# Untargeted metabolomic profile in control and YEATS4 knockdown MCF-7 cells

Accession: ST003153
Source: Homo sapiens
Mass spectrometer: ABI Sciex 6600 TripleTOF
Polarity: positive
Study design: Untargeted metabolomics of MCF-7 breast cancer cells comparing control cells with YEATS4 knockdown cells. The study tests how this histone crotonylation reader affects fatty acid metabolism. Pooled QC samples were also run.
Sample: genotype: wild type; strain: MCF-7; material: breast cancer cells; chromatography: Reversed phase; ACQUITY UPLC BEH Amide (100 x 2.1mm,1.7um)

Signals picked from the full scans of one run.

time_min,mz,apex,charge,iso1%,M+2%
2.43,490.420,1.6e3,-,-,-
2.43,268.113,1.2e3,-,-,-
2.44,412.358,9.3e3,1,30,-
2.44,98.978,6.2e3,-,-,-
2.44,343.308,4.1e3,-,-,-
2.44,504.423,2.3e3,-,-,-
2.44,239.098,2.0e3,-,-,-
2.44,240.241,1.6e3,-,-,-
2.45,502.408,1.0e4,-,-,-
2.45,170.097,7.6e3,1,11,-
2.45,110.074,4.8e3,-,-,-
2.45,482.438,2.1e3,-,-,-
2.45,369.361,1.5e3,-,-,-
2.46,706.624,4.4e3,-,-,-
2.46,501.344,2.9e3,-,-,-
2.46,422.341,2.6e3,-,-,-
2.46,550.372,2.0e3,1,26,-
2.46,71.953,1.6e3,-,-,-
2.48,166.078,6.3e3,-,-,-
2.48,462.389,4.5e3,1,27,-
2.49,454.408,8.5e3,1,40,-
2.49,472.362,4.0e3,1,36,-
2.49,328.224,3.7e3,1,25,-
2.49,727.601,1.9e3,1,65,-
2.50,524.355,3.6e3,1,37,-
2.50,474.376,3.2e3,-,-,-
2.50,94.042,2.0e3,-,-,-
2.50,452.394,1.9e3,-,-,-
2.50,475.348,1.3e3,-,-,-
2.51,386.056,6.5e3,1,17,-
2.51,135.656,4.6e3,-,-,-
2.51,536.429,3.5e3,1,38,-
2.51,158.050,3.0e3,-,-,-
2.51,384.326,2.8e3,1,27,-
2.51,122.064,2.6e3,-,-,-
2.51,440.390,2.3e3,-,-,-
2.51,458.354,2.2e3,1,35,-
2.51,282.081,2.1e3,-,-,-
2.51,92.027,1.6e3,-,-,-
2.51,442.405,1.6e3,-,-,-
2.52,109.054,7.3e3,-,-,-
2.52,450.379,2.6e3,1,40,-
2.52,271.124,2.4e3,-,-,-
2.52,521.117,2.3e3,1,33,-
2.52,394.320,2.1e3,-,-,-
2.53,456.340,3.5e3,1,31,-
2.53,446.346,2.9e3,-,-,-
2.53,271.129,2.8e3,-,-,-
2.53,453.361,2.7e3,-,-,-
2.53,522.338,1.6e3,-,-,-
2.53,697.556,1.4e3,1,49,-
2.53,798.544,1.4e3,1,66,54
2.54,725.585,9.0e3,1,44,-
2.54,392.306,6.0e3,1,36,-
2.54,723.569,6.0e3,1,47,-
2.54,353.199,3.0e3,-,-,-
2.54,319.012,2.6e3,-,-,-
2.54,741.560,1.9e3,1,53,-
2.54,594.399,1.7e3,1,44,-
2.54,267.068,1.6e3,-,-,-
2.54,155.159,1.4e3,-,-,-
2.54,396.326,1.4e3,-,-,-
2.54,345.146,1.4e3,-,-,-
2.54,699.570,1.3e3,1,70,-
2.54,404.975,1.3e3,-,-,-
2.54,739.546,1.3e3,-,-,-
2.54,347.013,1.2e3,-,-,-
2.55,343.308,6.5e3,-,-,-
2.55,240.241,2.9e3,-,-,-
2.55,297.149,2.5e3,-,-,-
2.55,280.172,1.9e3,-,-,-
2.55,210.192,1.4e3,-,-,-
2.55,314.188,1.2e3,-,-,-
2.55,715.603,1.2e3,1,58,-
2.56,506.380,1.3e4,1,30,-
2.56,412.357,9.7e3,1,33,-
2.56,432.338,5.3e3,1,36,-
2.56,833.689,4.6e3,-,-,-
2.56,729.621,4.3e3,-,-,-
2.56,420.339,2.7e3,-,-,-
2.56,678.535,2.6e3,-,-,-
2.56,805.651,2.5e3,-,-,-
2.56,807.668,2.0e3,-,-,-
2.56,717.617,1.8e3,-,-,-
2.56,133.053,1.8e3,-,-,-
2.56,649.550,1.5e3,-,-,-
2.56,158.065,1.4e3,-,-,-
2.57,422.357,1.1e4,1,29,99
2.57,494.381,6.0e3,1,29,-
2.57,245.085,5.5e3,1,17,-
2.57,811.699,2.7e3,1,65,-
2.57,687.572,2.6e3,1,48,-
2.57,813.720,2.2e3,1,54,-
2.57,691.598,1.6e3,-,-,-
2.57,220.115,1.5e3,-,-,-
2.57,719.577,1.2e3,-,-,-
2.57,720.587,1.2e3,-,-,-
2.58,487.124,4.0e3,-,-,-
2.58,358.308,2.9e3,1,31,-
2.58,284.110,1.2e3,-,-,-
2.59,250.996,6.1e3,-,-,-
2.59,366.290,5.6e3,1,20,-
2.59,83.012,3.0e3,-,-,-
2.59,661.557,1.9e3,-,-,-
2.59,488.108,1.2e3,-,-,-
2.60,673.554,9.2e3,1,47,-
2.60,257.124,7.5e3,1,18,-
2.60,462.388,5.6e3,1,26,-
2.60,634.505,3.9e3,1,37,9
2.60,632.490,3.5e3,1,35,-
2.60,630.473,2.0e3,1,41,-
2.60,661.550,1.8e3,-,-,-
2.60,656.489,1.8e3,1,45,-
2.60,356.292,1.3e3,1,29,-
2.60,450.386,1.3e3,-,-,-
2.62,309.138,5.9e3,-,-,-
2.62,568.363,4.2e3,1,39,-
2.62,654.474,3.8e3,1,41,-
2.62,448.370,2.8e3,1,24,-
2.62,536.425,2.0e3,-,-,-
2.62,570.376,1.9e3,1,41,-
2.62,478.347,1.7e3,1,34,-
2.62,652.459,1.5e3,1,43,-
2.63,647.539,1.8e3,1,50,-
2.63,604.457,1.4e3,-,-,-
2.64,110.038,1.0e4,-,-,-
2.64,628.457,4.8e3,1,35,-
2.64,242.066,3.4e3,-,-,-
2.64,196.059,1.8e3,-,-,-
2.64,244.063,1.7e3,-,-,-
2.64,196.188,1.6e3,-,-,-
2.64,166.091,1.2e3,-,-,-
2.65,238.115,1.3e4,1,14,-
2.65,192.108,8.4e3,-,-,-
2.65,606.470,4.7e3,1,53,-
2.65,120.084,4.6e3,-,-,-
2.65,200.054,2.8e3,-,-,-
2.65,154.047,2.2e3,-,-,-
2.65,220.105,2.1e3,-,-,-
2.65,273.096,1.4e3,-,-,-
2.66,227.133,1.2e4,-,-,-
2.66,626.442,9.6e3,1,35,-
2.66,250.113,9.5e3,-,-,-
2.66,159.033,7.4e3,-,-,-
2.66,86.073,5.2e3,-,-,-
2.66,422.354,4.9e3,1,29,-
2.66,94.042,2.8e3,-,-,-
2.66,393.300,2.6e3,-,-,-
2.66,136.636,2.0e3,-,-,-
2.66,489.337,1.5e3,-,-,-
2.67,160.138,8.9e3,-,-,-
2.67,371.314,7.2e3,-,-,-
2.67,317.200,4.5e3,1,23,-
2.67,725.588,2.5e3,1,48,-
2.67,416.100,1.4e3,-,-,-
2.68,689.584,6.9e3,1,58,-
2.68,267.299,5.5e3,-,-,-
2.68,312.122,3.2e3,-,-,-
2.68,343.280,2.9e3,-,-,-
2.68,383.163,2.8e3,1,30,-
2.68,266.100,2.7e3,-,-,-
2.68,542.209,2.2e3,-,-,-
2.68,135.655,1.9e3,-,-,-
2.68,687.572,1.8e3,-,-,-
2.68,553.291,1.7e3,-,-,-
2.68,1194.133,1.6e3,1,27,53
2.68,1192.148,1.5e3,-,-,-
2.68,265.116,1.3e3,-,-,-
2.68,504.366,1.2e3,-,-,-
2.68,368.293,1.2e3,-,-,-
2.69,543.208,5.5e3,1,27,-
2.69,578.443,4.8e3,1,50,-
2.69,647.186,3.2e3,1,58,-
2.69,450.075,3.2e3,-,-,-
2.69,263.104,3.1e3,-,-,-
2.69,717.090,2.8e3,2,84,-
2.69,662.088,2.3e3,-,-,-
2.69,607.084,2.3e3,1,18,-
2.69,572.059,2.2e3,1,57,27
2.69,453.336,1.9e3,-,-,-
2.69,731.575,1.7e3,-,-,-
2.69,664.082,1.7e3,-,-,-
2.69,494.083,1.6e3,-,-,-
2.69,646.190,1.6e3,-,-,-
2.69,495.084,1.4e3,-,-,-
2.69,556.417,1.4e3,-,-,-
2.69,446.069,1.4e3,-,-,-
2.69,676.039,1.4e3,1,50,-
2.69,758.254,1.3e3,-,-,-
2.69,760.252,1.3e3,1,49,-
2.69,678.535,1.2e3,-,-,-
2.69,277.110,1.2e3,-,-,-
2.70,598.409,8.8e3,1,43,-
2.70,294.111,7.7e3,1,14,-
2.70,371.096,6.4e3,-,-,-
2.70,673.552,5.6e3,1,40,-
2.70,366.291,3.5e3,-,-,-
2.70,390.102,3.3e3,1,35,-
2.70,509.362,3.1e3,-,-,-
2.70,468.084,3.0e3,-,-,-
